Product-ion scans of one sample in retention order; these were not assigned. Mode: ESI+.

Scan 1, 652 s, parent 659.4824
279.231,"4"
327.074,"7"
383.139,"5"
439.198,"6"
495.268,"9"
551.321,"4"
607.388,"5"
639.443,"4"
641.472,"6"
656.460,"6"
656.524,"10"
657.469,"38"
657.543,"44"
659.484,"100"

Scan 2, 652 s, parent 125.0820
80.047,"22"
84.034,"15"
125.078,"100"

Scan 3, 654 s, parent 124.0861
84.040,"2"
124.086,"100"

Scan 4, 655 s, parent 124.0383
107.060,"2"
108.056,"2"
112.068,"1"
116.968,"2"
122.023,"2"
124.038,"100"

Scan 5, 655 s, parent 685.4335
120.965,"2"
177.144,"2"
264.264,"1"
279.230,"1"
405.283,"2"
525.355,"1"
665.471,"2"
666.510,"2"
681.550,"2"
682.535,"2"
683.387,"2"
683.481,"5"
683.558,"7"
685.436,"100"

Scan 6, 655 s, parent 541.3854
191.102,"4"
197.132,"4"
201.130,"4"
205.119,"4"
219.140,"5"
262.158,"4"
281.248,"4"
282.282,"9"
300.287,"6"
316.202,"4"
318.213,"6"
539.371,"49"
539.507,"4"
541.385,"100"

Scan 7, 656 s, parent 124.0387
116.975,"2"
124.038,"100"

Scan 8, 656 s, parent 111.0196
78.997,"19"
88.002,"93"
88.999,"25"
93.036,"22"
97.008,"100"
98.013,"24"
100.011,"52"
106.016,"63"
107.013,"29"
109.017,"50"

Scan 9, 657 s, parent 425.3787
81.067,"10"
83.088,"10"
121.101,"16"
123.116,"10"
147.117,"15"
149.132,"14"
161.129,"13"
163.148,"17"
191.184,"11"
203.180,"14"
217.203,"11"
231.211,"10"
407.368,"20"
425.381,"100"

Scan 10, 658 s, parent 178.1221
91.052,"7"
119.048,"40"
131.004,"16"
137.961,"12"
178.120,"100"

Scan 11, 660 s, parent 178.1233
119.048,"17"
178.123,"100"

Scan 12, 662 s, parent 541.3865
127.110,"5"
241.184,"4"
249.136,"5"
262.152,"12"
279.247,"5"
295.227,"4"
300.300,"7"
316.205,"5"
397.360,"5"
503.405,"7"
525.389,"12"
539.376,"22"
539.448,"10"
541.387,"100"

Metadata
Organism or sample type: Mus musculus
Instrument: maXis
Preparation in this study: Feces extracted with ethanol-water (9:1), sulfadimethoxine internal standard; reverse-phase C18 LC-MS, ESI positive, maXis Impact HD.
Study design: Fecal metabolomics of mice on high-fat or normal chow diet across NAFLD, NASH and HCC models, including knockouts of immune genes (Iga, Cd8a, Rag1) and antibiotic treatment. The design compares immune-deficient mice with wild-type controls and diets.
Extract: ethanol-water (9:1)
Time: 6 months
Antibiotics: none
Material: feces
Strain: C57Bl/6
Genotype: Cd8a knockout
Treatment: high-fat diet
Method: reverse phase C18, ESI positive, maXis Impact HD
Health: NASH, obesity, CD8KO
Study: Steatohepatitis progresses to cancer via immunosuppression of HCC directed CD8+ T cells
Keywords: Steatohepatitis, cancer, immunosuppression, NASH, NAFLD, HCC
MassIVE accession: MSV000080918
